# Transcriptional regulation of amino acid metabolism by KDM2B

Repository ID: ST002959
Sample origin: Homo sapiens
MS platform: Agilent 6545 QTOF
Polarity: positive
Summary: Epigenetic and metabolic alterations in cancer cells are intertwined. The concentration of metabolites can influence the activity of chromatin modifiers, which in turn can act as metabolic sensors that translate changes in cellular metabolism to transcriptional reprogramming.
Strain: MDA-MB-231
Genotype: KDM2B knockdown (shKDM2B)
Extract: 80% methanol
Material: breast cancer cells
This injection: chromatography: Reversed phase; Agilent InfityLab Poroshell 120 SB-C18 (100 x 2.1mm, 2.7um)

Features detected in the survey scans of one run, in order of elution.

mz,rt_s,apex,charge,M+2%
230.211,655,1.7e5,-,-
628.381,655,1.6e5,2,-
1169.180,655,1.6e5,-,-
823.434,655,1.6e5,1,-
418.242,655,1.5e5,-,-
297.089,656,1.1e6,1,-
911.244,656,5.2e5,1,26
510.044,656,3.8e5,1,25
528.180,656,3.8e5,1,-
501.183,656,3.5e5,1,-
357.087,656,2.9e5,1,-
489.314,656,1.8e5,2,-
352.132,656,1.2e6,1,5
176.070,656,7.0e5,-,-
200.164,656,2.8e5,-,-
472.120,656,2.2e5,1,-
509.037,656,1.8e5,-,-
540.077,656,1.6e5,-,-
526.100,656,1.5e5,-,-
304.174,656,1.5e5,-,-
425.137,657,5.4e5,-,-
264.104,659,1.0e6,1,5
300.589,659,2.4e5,3,-
404.263,659,2.0e5,1,-
388.232,659,1.6e5,-,-
251.073,659,1.5e5,-,-
342.263,660,1.5e5,-,-
252.122,660,1.5e5,-,-
183.149,661,2.0e5,-,-
364.232,661,1.6e5,1,-
153.091,662,1.5e5,-,-
157.133,663,1.8e5,-,-
333.256,664,9.9e5,2,-
231.159,664,2.1e5,-,-
157.122,664,1.9e5,-,-
220.154,664,3.5e5,-,-
267.122,665,7.1e5,-,-
185.153,665,6.0e5,1,-
425.136,665,5.4e5,1,-
167.143,665,4.2e5,1,-
300.260,665,3.1e5,3,-
366.299,665,2.4e5,2,-
230.211,665,2.3e5,-,-
449.887,665,2.0e5,2,-
394.335,665,1.8e5,2,-
233.117,665,1.8e5,-,-
249.112,666,6.7e5,1,-
202.180,666,6.6e5,-,-
326.248,666,4.8e5,2,-
409.832,666,1.8e5,2,-
511.327,666,1.8e5,2,-
663.608,666,5.4e5,2,-
884.474,666,3.6e5,3,-
663.860,667,7.0e5,2,-
132.958,668,5.3e5,-,-
365.806,668,5.0e5,2,-
274.200,668,4.5e5,1,-
463.206,668,3.1e5,1,-
229.143,668,3.0e5,-,-
387.819,668,2.9e5,-,-
243.158,668,2.9e5,-,-
338.267,668,1.8e5,2,-
508.264,668,1.5e5,-,-
117.091,669,1.1e6,-,-
292.175,671,2.2e5,-,-
204.123,672,1.1e6,1,-
113.060,672,8.9e5,-,-
255.170,672,4.5e5,1,-
766.698,672,1.9e5,-,-
766.853,672,1.6e5,-,-
352.282,673,7.5e5,2,-
196.133,673,3.6e5,-,-
711.934,673,1.5e5,-,-
416.264,673,1.8e5,1,-
299.232,673,1.7e5,-,-
220.154,674,1.1e6,1,-
231.159,674,8.1e5,-,-
260.185,674,4.0e5,-,-
203.127,674,3.9e5,-,-
134.996,674,3.8e5,-,-
217.143,674,3.3e5,-,-
225.109,674,1.6e5,-,-
712.078,674,1.5e5,-,-
276.216,676,1.8e5,-,-
183.101,676,1.8e5,-,-
665.421,676,1.7e5,1,-
235.168,677,1.5e5,-,-
699.883,678,3.1e5,2,-
157.122,678,2.4e5,-,-
798.628,678,2.2e5,-,-
799.029,678,1.8e5,-,-
798.828,679,2.6e5,-,-
127.039,679,2.2e5,-,-
365.253,680,1.0e6,1,-
337.222,680,9.7e5,1,-
1020.043,680,7.0e5,1,-
816.236,680,5.9e5,-,-
1019.790,680,5.6e5,2,-
816.435,680,5.2e5,-,-
320.196,680,4.1e5,1,-
1019.541,680,2.4e5,-,-
816.034,681,5.8e5,1,-
816.635,681,3.4e5,-,-
815.833,681,2.4e5,1,-
255.158,681,1.9e5,-,-
276.180,681,4.6e5,1,-
183.149,681,4.1e5,1,-
1020.545,681,4.0e5,-,-
351.212,681,3.8e5,2,-
362.750,681,3.0e5,2,-
909.939,681,2.8e5,-,-
910.160,681,2.6e5,-,-
304.211,681,2.5e5,-,-
287.191,681,1.6e5,2,-
909.716,681,1.6e5,3,-
241.143,681,1.5e5,-,-
181.038,682,4.6e5,-,-
105.072,683,3.8e5,-,-
819.146,683,3.7e5,-,-
959.878,683,3.5e5,-,-
744.770,683,2.9e5,-,-
959.476,683,2.8e5,1,-
365.806,683,2.7e5,-,-
960.075,683,2.6e5,-,-
909.827,683,2.2e5,-,-
744.951,683,1.8e5,-,-
960.276,683,1.5e5,-,-
959.674,684,3.1e5,-,-
235.143,684,2.9e5,-,-
819.247,684,2.6e5,-,-
162.988,684,1.5e5,-,-
959.274,684,1.5e5,-,-
169.122,685,2.7e5,-,-
390.247,685,1.8e5,-,-
243.206,685,7.4e5,-,-
857.571,685,2.1e5,-,-
351.238,685,2.0e5,-,-
379.270,685,1.9e5,-,-
645.372,685,1.8e5,2,-
183.135,686,1.1e6,1,-
213.195,686,1.1e6,-,-
101.096,686,4.6e5,-,-
352.301,686,4.2e5,2,-
207.137,686,2.0e5,-,-
714.892,686,1.7e5,-,-
105.091,687,1.4e6,1,-
359.291,687,1.1e6,2,-
206.211,687,7.4e5,-,-
119.107,687,4.5e5,-,-
769.240,687,4.1e5,-,-
846.065,687,3.7e5,-,-
769.425,687,3.3e5,-,-
569.983,687,3.0e5,3,-
857.470,687,2.1e5,-,-
940.072,687,1.6e5,-,-
163.112,688,3.2e5,1,-
345.275,688,3.2e5,2,-
416.840,688,2.9e5,2,-
237.148,688,2.1e5,-,-
373.306,688,3.1e5,2,-
259.147,688,2.9e5,-,-
857.668,688,2.0e5,-,-
231.116,688,1.9e5,-,-
779.789,688,1.9e5,-,-
460.291,688,1.4e5,-,-
225.111,689,1.5e5,-,-
939.738,690,1.5e5,-,-
372.814,690,5.8e5,-,-
380.830,690,2.6e5,-,-
705.389,690,2.6e5,-,-
846.264,690,2.3e5,-,-
394.828,691,3.8e5,2,-
428.238,691,2.2e5,1,-
846.165,692,2.3e5,-,-
383.181,693,4.0e5,1,-
842.442,693,3.1e5,-,-
400.207,693,2.7e5,1,-
845.965,693,2.7e5,-,-
1052.800,693,2.5e5,-,-
842.644,693,2.4e5,-,-
842.243,693,2.2e5,1,-
939.960,693,2.1e5,-,-
1052.549,693,1.9e5,2,-
842.844,693,1.9e5,-,-
857.369,693,1.7e5,-,-
221.116,693,1.6e5,-,-
155.106,693,1.2e6,1,-
769.149,693,4.0e5,-,-
165.091,693,3.1e5,-,-
1053.303,693,1.5e5,-,-
359.290,695,7.1e5,2,-
367.306,695,2.9e5,2,-
351.293,695,1.6e5,2,-
103.076,697,4.9e5,-,-
231.159,697,4.5e5,-,-
369.079,697,3.7e5,1,-
276.216,697,2.1e5,-,-
311.148,697,2.0e5,-,-
289.121,697,1.7e5,-,-
153.127,697,1.5e5,-,-
183.149,698,4.3e5,-,-
372.814,699,1.0e6,2,-
134.104,700,3.1e5,-,-
358.798,700,1.8e5,-,-
163.132,700,1.9e5,-,-
290.196,700,1.8e5,-,-
409.804,701,2.5e5,2,-
401.817,702,1.7e5,-,-
132.958,702,5.7e5,-,-
691.378,702,2.2e5,3,-
1020.932,702,2.0e5,-,-
217.143,703,5.9e5,-,-
203.127,703,4.7e5,-,-
220.154,703,2.3e5,-,-
1020.531,703,1.5e5,1,-
248.185,704,1.8e5,-,-
788.197,704,1.7e5,2,-
318.936,704,1.6e5,-,-
477.900,704,1.6e5,-,-
232.190,705,2.3e5,-,-
169.122,705,1.9e5,-,-
157.122,705,1.8e5,-,-
375.243,705,5.3e5,2,-
197.164,705,3.6e5,-,-
749.480,705,2.4e5,1,-
177.091,705,1.9e5,-,-
380.227,705,1.9e5,-,-
211.096,706,2.7e5,-,-
359.309,709,7.8e5,2,-
144.138,709,4.7e5,-,-
695.431,709,2.2e5,1,-
234.169,709,2.0e5,-,-
244.534,710,2.2e5,3,-
237.111,710,1.6e5,-,-
358.300,710,7.3e5,2,-
266.196,710,4.1e5,-,-
599.548,710,3.0e5,1,-
143.106,710,3.0e5,-,-
97.101,710,2.6e5,-,-
249.169,710,2.3e5,-,-
294.227,710,2.2e5,-,-
352.282,711,3.2e5,2,-
420.318,711,3.1e5,-,-
241.227,712,2.1e5,-,-
422.237,713,2.1e5,-,-
244.190,714,9.0e5,1,-
184.169,714,3.4e5,-,-
252.156,714,2.8e5,-,-
226.180,714,1.9e5,-,-
317.243,714,1.6e5,-,-
259.189,714,1.6e5,-,-
229.143,715,3.0e5,-,-
408.259,715,1.8e5,1,-
149.132,715,1.6e5,-,-
372.298,716,3.7e5,2,-
288.217,716,2.9e5,-,-
316.247,716,2.6e5,-,-
449.310,716,2.1e5,-,-
271.189,716,2.0e5,-,-
178.122,716,1.5e5,-,-
589.776,717,4.6e5,2,-
201.148,717,3.3e5,-,-
215.164,717,2.6e5,-,-
837.529,717,2.2e5,1,15
419.771,717,2.2e5,-,-
163.075,717,3.9e5,-,-
213.196,718,2.2e5,-,-
379.822,719,8.6e5,2,-
387.837,719,2.9e5,2,-
260.185,719,2.5e5,-,-
522.254,719,2.8e5,1,-
153.127,719,1.6e5,-,-
295.164,720,1.5e6,1,-
340.223,720,2.5e5,-,-
331.204,721,5.6e5,-,-
416.813,721,2.3e5,1,-
231.149,721,1.6e5,-,-
408.826,722,1.6e5,2,-
244.226,722,1.5e5,-,-
483.220,723,3.9e5,1,-
191.106,723,3.1e5,-,-
417.314,723,1.5e5,2,-
135.080,724,1.2e6,-,-
107.049,724,9.1e5,-,-
528.180,724,1.9e5,1,-
214.180,724,1.0e6,1,-
239.127,724,6.0e5,1,-
716.457,724,4.4e5,1,14
158.154,724,3.6e5,-,-
259.238,724,2.1e5,-,-
996.131,724,1.5e5,1,-
253.107,725,6.1e5,1,-
284.185,725,2.6e5,-,-
996.332,725,1.9e5,-,-
409.280,726,2.9e5,1,-
158.012,727,8.8e5,-,-
181.038,727,5.3e5,-,-
363.809,727,2.1e5,-,-
437.312,727,1.7e5,-,-
197.164,728,8.9e5,1,-
278.196,728,2.1e5,-,-
261.169,728,1.9e5,-,-
186.221,729,3.0e5,-,-
246.169,729,1.7e5,-,-
223.096,729,1.2e6,1,-
306.190,729,5.1e5,1,-
334.222,729,2.1e5,1,-
289.163,729,1.9e5,-,-
365.308,730,9.4e5,2,-
389.337,730,3.6e5,2,-
268.154,730,3.2e5,-,-
217.122,730,3.1e5,-,-
356.279,730,2.2e5,-,-
276.180,730,1.9e5,-,-
153.091,730,1.5e5,-,-
157.122,731,6.0e5,-,-
203.127,731,5.5e5,-,-
139.111,731,5.4e5,1,-
220.154,731,2.4e5,-,-
215.164,731,1.5e5,-,-
248.185,731,1.5e5,-,-
134.996,732,3.7e5,-,-
235.168,732,1.7e5,-,-
500.184,732,1.7e5,1,-
121.101,732,1.7e5,-,-
202.216,733,9.3e5,-,-
364.259,733,1.7e5,-,-
395.301,733,1.5e5,2,-
261.253,734,7.7e5,-,-
198.185,734,3.5e5,-,-
181.158,734,1.8e5,-,-
192.138,734,9.3e5,-,-
236.221,734,7.0e5,-,-
257.174,734,4.7e5,-,-
288.217,734,3.7e5,-,-
208.190,734,3.3e5,-,-
213.196,735,7.2e5,-,-
243.158,735,3.6e5,-,-
274.200,735,3.1e5,-,-
260.185,735,2.1e5,-,-
183.149,736,2.8e5,-,-
384.295,737,2.5e5,1,-
270.217,737,2.1e5,-,-
181.049,738,1.2e6,-,-
163.039,738,1.1e6,-,-
229.143,738,1.7e5,-,-
262.237,739,1.1e6,1,-
150.027,739,1.6e5,-,-
296.185,739,1.0e6,1,-
334.119,739,1.4e5,-,-
368.775,740,3.7e5,2,-
153.127,741,1.6e5,-,-
234.169,741,9.9e5,-,-
245.174,741,7.8e5,-,-
217.143,741,4.6e5,-,-
231.159,741,3.8e5,-,-
318.300,741,2.2e5,-,-
230.174,742,4.9e5,-,-
326.159,742,2.3e5,-,-
169.122,743,4.8e5,-,-
290.196,743,2.6e5,-,-
718.904,743,1.9e5,2,-
151.111,743,1.6e5,-,-
394.809,744,5.3e5,2,-
403.102,744,1.5e5,-,-
420.128,744,5.3e5,1,-
233.117,746,1.5e6,-,-
257.222,746,3.5e5,-,-
205.122,746,2.5e5,-,-
240.159,748,1.5e6,-,-
197.164,748,8.5e5,1,-
304.211,748,1.6e5,-,-
475.206,748,1.3e6,1,5
492.233,748,6.3e5,1,-
249.148,748,3.3e5,1,-
448.233,748,1.5e5,1,-
260.221,749,3.7e5,1,-
151.148,749,3.3e5,-,-
384.248,749,1.7e5,2,-
663.442,749,1.6e5,1,-
332.224,750,4.6e5,2,-
520.265,750,4.2e5,1,-
229.179,750,3.8e5,-,-
215.164,750,2.9e5,-,-
114.055,750,2.8e5,-,-
374.253,750,1.5e5,1,-
443.388,751,1.7e5,3,-
133.079,751,1.4e6,-,-
277.248,751,6.0e5,-,-
533.326,751,5.7e5,1,-
184.169,751,2.2e5,-,-
112.112,751,1.5e5,-,-
307.165,752,2.6e5,-,-
352.222,752,2.0e5,-,-
324.191,753,4.3e5,-,-
288.195,753,2.3e5,1,-
200.164,753,1.6e5,-,-
267.268,753,1.5e5,-,-
333.288,753,1.5e5,-,-
179.063,753,1.0e6,-,-
